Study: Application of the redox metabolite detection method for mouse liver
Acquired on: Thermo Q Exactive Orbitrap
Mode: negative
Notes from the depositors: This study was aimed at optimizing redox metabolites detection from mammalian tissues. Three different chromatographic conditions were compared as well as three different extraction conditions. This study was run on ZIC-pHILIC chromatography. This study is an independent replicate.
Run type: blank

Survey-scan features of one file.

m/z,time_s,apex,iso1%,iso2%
294.831,3,1.3e5,-,-
134.895,3,6.0e4,-,-
115.076,9,3.8e5,-,-
121.030,9,3.3e5,-,-
272.883,12,9.4e4,-,-
299.913,17,2.6e4,-,-
135.945,20,1.6e5,-,-
143.916,21,2.6e4,-,-
115.076,24,4.0e5,-,-
350.870,27,2.8e4,-,-
121.030,30,3.3e5,-,-
100.986,32,1.8e5,-,-
94.981,37,2.4e6,-,-
91.022,37,9.9e5,-,-
121.030,37,3.4e5,-,-
96.977,37,8.8e4,-,-
167.038,37,3.0e4,-,-
115.076,38,3.9e5,-,-
197.987,40,2.5e4,-,-
105.989,44,6.4e4,-,-
93.019,44,3.2e4,-,-
220.147,53,4.3e4,-,-
272.883,53,3.5e4,-,-
156.943,55,3.2e4,-,-
94.981,56,2.4e6,-,-
115.076,56,4.0e5,-,-
135.971,61,7.4e5,-,-
125.024,61,3.1e4,-,-
121.030,64,3.2e5,-,-
101.981,65,2.6e4,-,-
156.943,67,3.7e4,-,-
297.244,67,3.6e4,-,-
232.925,67,2.9e4,-,-
91.022,71,1.0e6,-,-
114.936,71,4.9e4,-,-
135.971,73,7.5e5,-,-
121.030,73,3.2e5,-,-
146.966,73,2.2e5,-,-
116.960,73,5.0e4,-,-
257.925,73,2.6e4,-,-
100.986,74,2.1e5,-,-
249.171,74,2.6e4,-,-
114.936,76,4.8e4,-,-
91.022,77,1.0e6,-,-
93.019,77,3.7e4,-,-
207.945,77,2.9e4,-,-
121.030,82,3.1e5,-,-
220.936,82,6.3e4,-,-
252.074,83,2.7e4,-,-
122.036,83,2.7e4,-,-
156.943,85,3.4e4,-,-
115.076,86,3.8e5,-,-
96.977,86,9.3e4,-,-
220.147,89,4.3e4,-,-
309.280,92,3.4e4,-,-
93.019,94,3.3e4,-,-
115.076,95,3.9e5,-,-
105.989,95,1.0e5,-,-
131.037,95,3.2e4,-,-
180.034,95,2.9e4,-,-
156.943,97,3.8e4,-,-
94.981,100,2.5e6,-,-
115.076,100,3.9e5,-,-
89.024,100,2.3e5,-,-
114.936,101,4.7e4,-,-
232.925,101,2.9e4,-,-
194.940,101,2.7e4,-,-
91.022,107,1.0e6,-,-
221.182,109,3.4e4,-,-
194.906,110,1.2e5,-,-
313.079,110,5.6e4,-,-
298.943,110,5.1e4,-,-
156.943,115,3.8e4,-,-
94.981,116,2.5e6,-,-
115.076,116,3.9e5,-,-
241.145,118,6.0e4,17,-
112.040,118,2.7e4,-,-
197.155,119,4.5e4,-,-
114.936,121,5.9e4,-,-
115.076,122,3.9e5,-,-
76.970,124,2.5e5,-,-
100.986,124,2.2e5,-,-
121.030,126,3.2e5,-,-
91.022,127,1.0e6,-,-
96.977,127,1.0e5,-,-
167.038,129,3.0e4,-,-
93.019,129,2.8e4,-,-
135.945,130,1.2e5,-,-
123.902,133,4.2e4,-,-
156.943,133,3.7e4,-,-
149.061,133,3.1e4,-,-
135.971,135,7.8e5,3,-
121.030,138,3.3e5,-,-
129.092,138,2.1e5,9,-
129.019,139,6.3e4,-,-
213.143,139,2.7e4,-,-
76.970,141,2.7e5,-,-
86.000,141,1.8e5,-,-
105.989,141,1.2e5,-,-
244.985,141,3.2e4,-,-
225.008,141,2.7e4,-,-
131.037,141,2.7e4,-,-
154.943,141,2.6e4,-,-
145.087,141,2.5e4,-,-
114.936,142,5.9e4,-,-
101.981,142,2.8e4,-,-
89.024,144,2.3e5,-,-
93.019,144,3.9e4,-,-
201.113,144,2.9e4,-,-
159.103,144,2.7e4,-,-
234.158,145,2.9e4,-,-
115.076,147,5.3e5,-,-
173.118,147,4.2e4,-,-
180.034,147,2.5e4,-,-
156.943,148,5.1e4,-,-
91.022,150,1.0e6,-,-
101.061,151,2.0e5,-,-
262.907,153,2.7e4,-,-
100.986,154,2.3e5,-,-
312.914,154,3.5e4,-,-
221.182,154,2.5e4,-,-
116.929,156,1.6e5,-,-
194.906,156,9.4e4,-,-
131.035,160,2.8e4,-,-
157.051,160,2.5e4,-,-
454.318,163,3.7e4,-,-
131.035,163,2.7e4,-,-
115.076,165,3.9e5,-,-
96.009,165,2.7e4,-,-
206.047,169,3.0e4,-,-
138.942,169,2.7e4,-,-
116.929,171,1.7e5,-,-
194.906,171,1.1e5,-,-
94.981,174,2.7e6,-,-
156.943,174,4.4e4,-,-
121.030,175,3.4e5,-,-
220.147,175,3.2e4,-,-
100.986,177,2.4e5,-,-
96.977,177,9.8e4,-,-
93.019,177,3.9e4,-,-
156.943,178,4.3e4,-,-
131.036,178,3.8e4,-,-
221.182,180,3.5e4,-,-
121.030,181,3.6e5,-,-
227.129,181,2.5e4,-,-
94.981,183,2.8e6,-,-
91.022,186,1.1e6,-,-
89.024,186,2.1e5,-,-
282.911,187,3.0e4,-,-
129.092,189,1.7e5,-,-
92.025,189,3.6e4,-,-
89.024,190,2.1e5,-,-
133.066,190,2.9e4,-,-
114.936,192,5.7e4,-,-
400.869,193,2.7e4,-,-
222.915,195,4.0e4,-,-
91.022,196,1.1e6,-,-
115.076,196,3.9e5,-,-
173.082,196,2.8e4,-,-
211.134,196,2.7e4,-,-
381.232,196,2.6e4,-,-
328.879,196,2.5e4,-,-
156.943,198,4.9e4,-,-
125.097,198,2.9e4,-,-
135.971,201,8.4e5,-,-
116.929,201,1.3e5,-,-
194.906,201,6.6e4,-,-
166.023,202,2.5e4,-,-
115.076,204,3.8e5,-,-
121.030,204,3.1e5,-,-
114.936,205,4.2e4,-,-
298.047,207,3.2e4,-,-
299.044,207,2.6e4,-,-
100.040,208,2.6e4,-,-
76.970,210,2.6e5,-,-
156.943,212,4.5e4,-,-
131.036,212,3.0e4,-,-
252.074,212,2.7e4,-,-
232.925,215,4.0e4,-,-
100.986,216,2.4e5,-,-
194.906,216,7.2e4,-,-
114.936,218,5.1e4,-,-
131.036,218,3.1e4,-,-
109.041,218,2.6e4,-,-
121.030,219,3.1e5,-,-
277.145,219,2.6e4,-,-
465.305,219,2.5e4,-,-
96.977,222,1.1e5,-,-
115.076,224,3.9e5,-,-
114.936,224,4.9e4,-,-
136.041,225,4.1e4,-,-
182.010,225,3.1e4,-,-
257.982,227,8.9e4,15,14
121.030,228,3.1e5,-,-
395.969,228,2.6e4,-,-
394.966,231,1.7e5,-,-
115.076,233,3.8e5,-,-
94.981,234,2.9e6,-,-
131.071,234,3.1e4,-,-
115.040,236,1.4e5,-,-
114.936,236,6.9e4,-,-
121.030,237,3.2e5,-,-
156.943,239,4.6e4,-,-
116.960,240,5.2e4,-,-
130.931,243,4.0e4,-,-
116.935,243,3.7e4,-,-
166.023,243,2.9e4,-,-
219.940,243,2.5e4,-,-
76.970,246,2.4e5,-,-
94.993,246,2.6e4,-,-
71.014,249,2.6e4,-,-
156.943,251,5.9e4,-,-
114.936,252,6.3e4,-,-
93.035,254,1.6e5,-,-
182.010,254,2.7e4,-,-
136.974,254,2.6e4,-,-
128.035,255,1.0e5,-,-
137.967,257,5.1e4,-,-
93.019,257,4.8e4,-,-
103.999,257,4.7e4,-,-
107.934,257,3.5e4,-,-
160.062,257,2.6e4,-,-
91.022,258,1.0e6,-,-
89.024,258,2.2e5,-,-
297.917,260,2.7e4,-,-
185.118,261,3.7e4,-,-
163.113,261,3.7e4,-,-
94.981,263,3.0e6,-,-
121.029,263,3.1e5,-,-
76.970,263,2.8e5,-,-
96.977,263,1.2e5,-,-
121.030,267,3.3e5,-,-
123.902,267,4.9e4,-,-
115.076,269,3.7e5,-,-
141.056,269,2.7e4,-,-
134.973,269,2.6e4,-,-
223.134,272,2.8e4,-,-
156.943,273,4.2e4,-,-
221.182,276,3.7e4,-,-
91.022,278,1.0e6,-,-
94.981,279,3.0e6,-,-
100.986,279,2.4e5,-,-
112.040,281,2.9e4,-,-
87.045,282,1.8e5,-,-
213.150,282,2.7e4,-,-
166.023,284,2.8e4,-,-
182.010,285,2.6e4,-,-
115.077,287,4.2e5,-,-
89.025,287,2.3e5,-,-
94.981,288,3.0e6,-,-
96.978,288,1.1e5,-,-
93.019,291,3.3e4,-,-
194.906,293,3.0e4,-,-
96.970,294,2.8e4,-,-
76.970,296,2.9e5,-,-
94.981,298,3.0e6,-,-
135.945,298,6.8e4,-,-
156.943,298,5.5e4,-,-
93.019,298,3.9e4,-,-
115.004,298,2.5e4,-,-
91.022,299,9.6e5,-,-
162.961,299,1.1e5,-,-
234.158,301,3.0e4,-,-
319.900,305,2.9e4,-,-
156.943,308,5.2e4,-,-
167.038,310,2.7e4,-,-
76.970,313,2.6e5,-,-
133.066,313,2.8e4,-,-
89.024,314,2.3e5,-,-
156.943,314,5.4e4,-,-
155.072,314,2.9e4,-,-
74.991,316,9.0e4,-,-
101.061,317,2.0e5,-,-
96.977,319,1.1e5,-,-
294.180,319,4.9e4,-,-
220.147,320,4.3e4,-,-
115.076,322,4.2e5,-,-
93.019,322,4.7e4,-,-
91.022,323,1.1e6,-,-
166.054,323,2.6e5,-,-
156.943,323,5.4e4,-,-
238.128,323,2.5e4,-,-
95.980,325,1.8e5,-,-
135.971,326,1.1e6,-,-
146.966,326,2.6e5,-,-
100.986,326,2.4e5,-,-
244.986,326,3.8e4,-,-
154.943,326,2.8e4,-,-
182.010,331,2.8e4,-,-
162.958,331,2.5e4,-,-
121.030,334,3.3e5,-,-
162.961,334,1.1e5,-,-
156.943,335,4.6e4,-,-
213.143,337,3.0e4,-,-
96.978,340,1.0e5,-,-
194.906,343,2.9e4,-,-
121.030,344,3.2e5,-,-
156.943,344,6.3e4,-,-
180.990,344,2.6e4,-,-
283.256,346,2.6e4,-,-
94.981,347,2.9e6,-,-
96.977,347,9.9e4,-,-
93.019,349,4.1e4,-,-
156.943,352,7.4e4,-,-
76.970,358,2.6e5,-,-
221.182,359,2.7e4,-,-
167.038,359,2.7e4,-,-
156.943,361,7.8e4,-,-
123.009,361,2.7e4,-,-
199.134,361,2.6e4,-,-
183.103,364,3.7e4,-,-
235.954,364,2.8e4,-,-
94.981,365,3.0e6,-,-
91.022,365,1.0e6,-,-
115.076,365,3.7e5,-,-
121.030,365,3.3e5,-,-
179.056,365,2.8e4,-,-
76.970,367,2.7e5,-,-
426.861,368,2.7e4,-,-
96.977,370,1.0e5,-,-
156.943,370,8.7e4,-,-
121.030,373,3.1e5,-,-
117.019,373,1.1e5,-,-
282.911,373,2.8e4,-,-
130.096,373,2.5e4,-,-
122.968,376,1.4e5,-,-
133.066,380,2.7e4,-,-
236.979,383,2.6e4,-,-
157.051,387,2.8e4,-,-
121.030,388,3.3e5,-,-
111.045,388,3.0e4,-,-
211.134,390,2.9e4,-,-
276.932,391,4.4e4,-,-
199.098,391,3.1e4,-,-
76.970,393,2.8e5,-,-
96.977,394,1.1e5,-,-
91.022,397,1.1e6,-,-
129.092,397,1.7e5,-,-
156.943,397,9.2e4,-,-
121.030,403,3.3e5,-,-
162.961,403,1.5e5,-,-
394.966,407,2.6e4,-,-
100.986,408,2.6e5,-,-
182.010,408,3.2e4,-,-
80.012,409,2.5e4,-,-
121.030,411,3.3e5,-,-
132.868,414,2.6e4,-,-
235.954,414,2.6e4,-,-
86.000,415,1.2e5,-,-
353.201,415,3.8e4,-,-
394.966,415,3.7e4,-,-
238.128,415,2.6e4,-,-
115.076,417,3.9e5,-,-
96.009,420,2.5e4,-,-
96.977,421,1.0e5,-,-
199.134,421,2.7e4,-,-
394.966,423,3.2e4,-,-
162.093,426,2.6e4,-,-
115.076,429,3.9e5,-,-
394.965,429,2.7e4,-,-
169.087,436,4.9e4,-,-
312.914,437,5.8e4,-,-
394.966,438,3.0e4,-,-
294.135,439,3.1e4,-,-
115.076,441,3.9e5,-,-
153.997,441,3.2e4,-,-
135.045,444,5.1e4,-,-
221.183,444,3.1e4,-,-
115.076,447,3.6e5,-,-
201.113,448,2.7e4,-,-
94.993,450,3.4e4,-,-
394.965,453,3.6e4,-,-
121.030,454,3.2e5,-,-
96.977,454,1.1e5,-,-
244.906,454,7.8e4,-,-
100.986,456,2.6e5,-,-
118.041,457,6.7e4,-,-
183.968,457,3.5e4,-,-
115.076,459,3.6e5,-,-
211.134,459,2.8e4,-,-
89.024,462,2.1e5,-,-
103.040,462,3.8e4,-,-
159.066,462,3.2e4,-,-
288.887,462,2.7e4,-,-
121.030,465,3.1e5,-,-
394.966,465,8.2e4,-,-
116.960,465,4.8e4,-,-
137.987,465,2.8e4,-,-
157.051,465,2.7e4,-,-
170.997,465,2.6e4,-,-
149.010,466,3.1e4,-,-
207.012,468,2.7e4,-,-
109.041,468,2.5e4,-,-
93.019,477,4.6e4,-,-
94.981,479,2.6e6,-,-
74.991,479,8.6e4,-,-
394.966,479,4.0e4,-,-
132.868,479,3.9e4,-,-
96.977,480,9.4e4,-,-
299.044,482,3.0e4,-,-
